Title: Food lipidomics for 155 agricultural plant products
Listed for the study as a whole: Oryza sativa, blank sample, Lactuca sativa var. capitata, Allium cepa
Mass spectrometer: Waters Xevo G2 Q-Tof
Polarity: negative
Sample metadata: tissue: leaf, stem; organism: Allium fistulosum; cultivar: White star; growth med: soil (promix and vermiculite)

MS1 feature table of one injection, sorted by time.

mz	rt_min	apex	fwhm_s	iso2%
734.4724	2.64	2.4e2	3	-
904.4357	2.64	2.0e2	2	-
144.8823	2.64	4.2e2	2	-
261.8943	2.64	3.0e2	3	-
872.5441	2.64	2.2e2	2	-
221.8466	2.65	8.4e2	3	-
195.8138	2.65	5.4e2	2	-
142.8847	2.65	4.6e2	2	-
159.9801	2.65	1.9e2	2	-
177.9041	2.66	2.0e2	3	-
691.4472	2.66	4.3e2	2	-
636.3904	2.66	2.0e2	3	-
670.4534	2.67	3.4e2	3	-
988.5485	2.67	3.1e2	3	-
121.0306	2.67	2.6e2	3	-
951.5720	2.67	4.9e2	4	-
1013.5754	2.67	2.2e2	2	-
697.4722	2.68	3.8e2	2	-
695.4604	2.68	3.8e2	2	-
999.5754	2.68	3.1e2	4	-
167.8807	2.68	2.1e2	2	-
995.5574	2.69	6.9e2	2	-
645.4179	2.69	6.4e2	3	-
257.8238	2.69	5.9e2	1	-
1013.5581	2.69	3.1e2	3	-
144.8783	2.69	2.5e2	2	-
696.4721	2.69	2.2e2	3	-
1014.5682	2.69	5.2e2	3	-
967.5656	2.69	3.8e2	5	-
322.7181	2.69	2.7e2	5	-
671.4678	2.69	5.9e2	3	-
255.8230	2.69	4.8e2	3	-
952.5675	2.69	4.1e2	2	-
169.8790	2.69	3.8e2	2	-
691.4296	2.69	3.1e2	2	-
949.5605	2.69	2.7e2	2	-
998.5837	2.70	4.4e2	2	-
987.5464	2.70	4.1e2	1	-
996.5674	2.70	3.0e2	4	-
989.5267	2.70	2.8e2	2	-
1049.5169	2.70	3.1e2	2	-
732.4430	2.70	2.6e2	3	-
199.8031	2.70	2.4e2	2	-
839.4672	2.71	2.1e2	2	-
967.5493	2.71	4.3e2	2	-
261.8961	2.71	4.2e2	2	-
760.2550	2.71	1.9e2	5	-
116.9271	2.72	2.7e2	2	-
731.4493	2.72	5.7e2	4	-
160.8434	2.72	2.4e2	3	-
255.8251	2.72	4.3e2	2	-
200.8544	2.72	2.5e2	2	-
219.9558	2.73	2.7e2	3	-
669.4524	2.74	7.2e2	4	-
849.5102	2.74	5.1e2	2	-
997.5682	2.75	4.6e2	3	-
848.5193	2.75	5.0e2	3	-
137.0114	2.75	1.9e2	2	-
257.8218	2.75	6.0e2	1	-
670.4508	2.75	4.2e2	2	-
693.4455	2.75	3.6e2	6	-
324.7067	2.76	3.2e2	2	-
263.8936	2.76	2.7e2	4	-
142.8893	2.76	2.1e2	2	-
557.1184	2.76	5.4e2	2	-
831.4883	2.76	4.3e2	2	-
697.4835	2.76	3.0e2	2	-
225.7999	2.76	2.8e2	2	-
197.8116	2.79	6.4e2	6	-
255.8226	2.79	3.9e2	4	-
695.4645	2.80	5.4e2	3	-
848.5385	2.80	3.6e2	4	-
828.4715	2.80	2.2e2	3	-
297.8703	2.80	2.1e2	4	-
856.5259	2.80	2.1e2	4	-
255.8258	2.81	6.5e2	2	-
858.4484	2.81	6.5e2	3	-
322.7208	2.81	4.9e2	2	-
299.8723	2.82	4.3e2	2	-
195.8110	2.82	7.2e2	9	-
261.8910	2.82	3.4e2	2	-
195.8078	2.83	8.0e2	4	-
848.5248	2.83	2.7e2	3	-
106.0385	2.83	2.6e2	5	-
142.8821	2.84	2.2e2	2	-
671.4600	2.85	5.2e2	3	-
320.7169	2.85	3.4e2	6	-
758.4620	2.85	5.4e2	2	-
199.8039	2.85	3.2e2	3	-
696.4744	2.86	2.9e2	3	-
787.5108	2.86	2.4e2	1	-
263.8895	2.86	2.2e2	4	-
475.3070	2.86	5.0e2	3	-
776.4992	2.86	2.0e2	3	-
137.0104	2.87	3.5e2	1	-
182.8347	2.87	3.0e2	2	-
216.8974	2.87	2.3e2	2	-
697.4631	2.87	2.0e2	3	-
786.4856	2.87	2.0e2	2	-
217.8517	2.87	1.9e2	2	-
